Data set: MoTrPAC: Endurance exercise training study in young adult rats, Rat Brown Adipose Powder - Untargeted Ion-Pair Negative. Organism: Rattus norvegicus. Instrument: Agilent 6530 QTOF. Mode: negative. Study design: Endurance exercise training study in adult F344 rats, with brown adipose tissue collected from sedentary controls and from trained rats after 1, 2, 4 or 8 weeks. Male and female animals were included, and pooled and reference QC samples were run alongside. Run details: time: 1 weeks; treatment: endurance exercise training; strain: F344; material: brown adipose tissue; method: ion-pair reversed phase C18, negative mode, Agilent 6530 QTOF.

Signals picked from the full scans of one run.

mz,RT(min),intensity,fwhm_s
305.023,7.12,5.9e3,11
387.026,7.12,5.5e3,13
276.942,7.12,5.2e3,13
714.166,7.12,5.1e3,6
580.988,7.12,4.0e3,10
440.960,7.12,3.8e3,10
243.027,7.12,2.9e3,6
400.975,7.12,2.9e3,17
598.957,7.12,2.6e3,8
469.029,7.12,2.4e3,15
429.015,7.12,2.3e3,7
622.973,7.12,2.2e3,6
236.971,7.14,5.9e3,17
119.947,7.14,4.0e3,8
178.018,7.15,3.7e3,3
1086.136,7.15,2.9e3,11
880.033,7.15,2.1e3,10
1015.639,7.17,8.9e3,9
782.060,7.17,8.8e3,11
892.121,7.17,6.7e3,6
726.099,7.17,6.6e3,13
638.024,7.17,6.5e3,10
774.097,7.17,5.8e3,8
746.109,7.17,3.7e3,10
578.025,7.17,3.1e3,11
856.099,7.17,2.8e3,4
820.091,7.17,2.6e3,10
721.056,7.17,2.6e3,11
906.136,7.17,2.6e3,5
686.088,7.17,2.5e3,10
699.081,7.17,2.5e3,10
620.050,7.17,2.3e3,8
963.097,7.17,2.3e3,8
673.595,7.17,2.2e3,8
718.021,7.17,2.2e3,10
196.896,7.17,2.0e3,3
955.615,7.17,1.9e3,8
1012.630,7.19,8.5e3,8
982.151,7.19,3.6e3,8
963.152,7.19,2.7e3,8
951.606,7.19,2.6e3,8
778.042,7.19,2.1e3,11
576.031,7.20,6.9e3,9
960.593,7.20,2.5e3,7
99.119,7.20,2.0e3,4
673.094,7.22,4.0e3,9
319.043,7.22,2.9e3,11
698.078,7.24,7.9e3,10
954.613,7.24,5.2e3,9
1016.641,7.24,4.4e3,5
559.028,7.24,3.4e3,9
700.075,7.24,3.0e3,9
1023.621,7.24,2.9e3,9
408.012,7.24,2.5e3,8
730.087,7.24,2.1e3,9
943.622,7.24,2.1e3,8
952.108,7.24,2.0e3,6
793.171,7.27,6.1e3,10
1064.626,7.27,4.5e3,10
726.042,7.27,4.4e3,6
603.048,7.27,3.9e3,11
802.028,7.27,3.5e3,12
722.061,7.27,3.4e3,10
119.947,7.27,3.2e3,5
962.598,7.27,2.9e3,8
842.072,7.27,2.8e3,6
655.995,7.27,2.4e3,10
171.007,7.27,2.2e3,6
727.101,7.27,2.1e3,12
1017.140,7.27,2.1e3,5
551.044,7.27,2.1e3,8
577.033,7.27,2.0e3,10
639.027,7.27,2.0e3,9
955.972,7.32,8.3e3,4
222.953,7.32,2.1e3,11
1007.136,7.34,5.3e3,6
425.973,7.34,2.6e3,12
237.953,7.34,2.3e3,15
420.018,7.34,2.0e3,8
385.038,7.34,1.9e3,6
407.022,7.35,3.3e3,8
343.998,7.35,2.1e3,11
219.978,7.37,5.2e3,13
143.992,7.37,5.2e3,13
404.048,7.37,2.8e3,10
401.961,7.37,2.0e3,10
301.981,7.39,2.8e3,12
426.030,7.39,2.5e3,6
132.925,7.40,8.6e3,8
440.965,7.40,3.5e3,13
383.984,7.40,3.1e3,10
463.013,7.42,7.7e3,8
505.001,7.42,7.7e3,8
340.996,7.42,7.5e3,9
498.984,7.42,7.1e3,8
305.024,7.42,6.4e3,9
580.987,7.42,3.7e3,10
258.993,7.42,2.6e3,6
622.972,7.42,2.3e3,10
628.989,7.42,2.3e3,5
507.976,7.42,2.1e3,15
511.015,7.42,2.0e3,8
514.980,7.42,2.0e3,6
316.980,7.44,5.8e3,9
358.948,7.44,4.8e3,13
587.003,7.44,3.8e3,9
334.978,7.44,3.2e3,9
347.012,7.44,3.0e3,8
223.020,7.44,2.8e3,9
562.985,7.44,2.1e3,10
476.961,7.44,2.1e3,7
700.118,7.44,2.0e3,5
480.986,7.45,5.2e3,9
171.987,7.45,4.4e3,14
409.000,7.45,3.6e3,12
400.980,7.45,3.3e3,12
176.989,7.45,2.9e3,9
450.995,7.45,2.7e3,11
490.997,7.45,2.4e3,9
532.991,7.45,2.4e3,7
518.952,7.45,2.4e3,23
333.017,7.45,2.0e3,11
169.013,7.47,3.0e3,13
244.999,7.47,2.6e3,14
526.978,7.47,2.2e3,12
187.981,7.50,5.6e3,8
474.969,7.50,4.0e3,26
425.000,7.50,3.7e3,9
85.028,7.50,3.3e3,5
431.005,7.50,2.9e3,7
115.997,7.50,2.9e3,8
360.972,7.50,2.4e3,12
421.004,7.50,2.1e3,14
385.013,7.50,2.1e3,9
384.984,7.50,2.1e3,11
103.004,7.52,9.8e3,7
355.003,7.52,9.0e3,7
480.996,7.52,6.9e3,4
1024.006,7.52,5.3e3,4
189.008,7.52,4.9e3,6
464.996,7.52,4.3e3,7
213.002,7.52,3.4e3,6
342.996,7.52,3.4e3,10
437.005,7.52,3.3e3,7
393.009,7.52,3.2e3,4
370.990,7.52,3.0e3,7
458.993,7.52,2.7e3,7
271.011,7.52,2.7e3,7
157.012,7.52,2.5e3,5
283.005,7.52,2.4e3,4
288.985,7.52,2.2e3,4
184.977,7.52,2.1e3,5
496.987,7.52,2.0e3,4
87.010,7.54,6.5e3,11
113.023,7.54,4.1e3,9
185.006,7.54,2.9e3,9
442.980,7.54,2.8e3,7
476.103,7.54,2.0e3,4
320.092,7.55,3.3e3,4
507.000,7.55,3.0e3,8
349.012,7.55,2.9e3,9
439.979,7.55,2.7e3,6
311.016,7.57,5.1e3,10
313.990,7.57,4.9e3,6
327.000,7.57,3.0e3,15
318.975,7.57,2.2e3,16
542.972,7.57,2.1e3,10
432.113,7.57,2.1e3,10
490.990,7.59,3.7e3,12
415.003,7.59,2.6e3,8
524.974,7.59,2.3e3,10
556.972,7.60,2.9e3,26
497.004,7.60,2.3e3,6
333.001,7.60,2.2e3,13
173.013,7.60,2.0e3,17
219.978,7.62,5.3e3,24
434.951,7.62,3.7e3,14
383.984,7.62,2.7e3,18
363.005,7.62,2.4e3,5
426.022,7.62,2.4e3,25
677.100,7.62,2.2e3,6
296.185,7.64,6.7e3,12
580.986,7.64,4.0e3,13
456.995,7.64,3.6e3,16
438.987,7.64,2.4e3,7
465.988,7.64,2.3e3,16
538.996,7.64,2.1e3,17
534.927,7.64,2.0e3,12
520.987,7.64,1.9e3,16
398.982,7.65,7.6e3,15
372.171,7.65,5.4e3,13
378.187,7.65,2.8e3,12
622.976,7.65,2.5e3,10
310.202,7.65,2.2e3,14
604.966,7.65,2.2e3,8
277.181,7.65,2.1e3,20
558.952,7.65,2.1e3,8
463.013,7.67,9.0e3,15
498.984,7.67,6.1e3,14
587.004,7.67,5.1e3,13
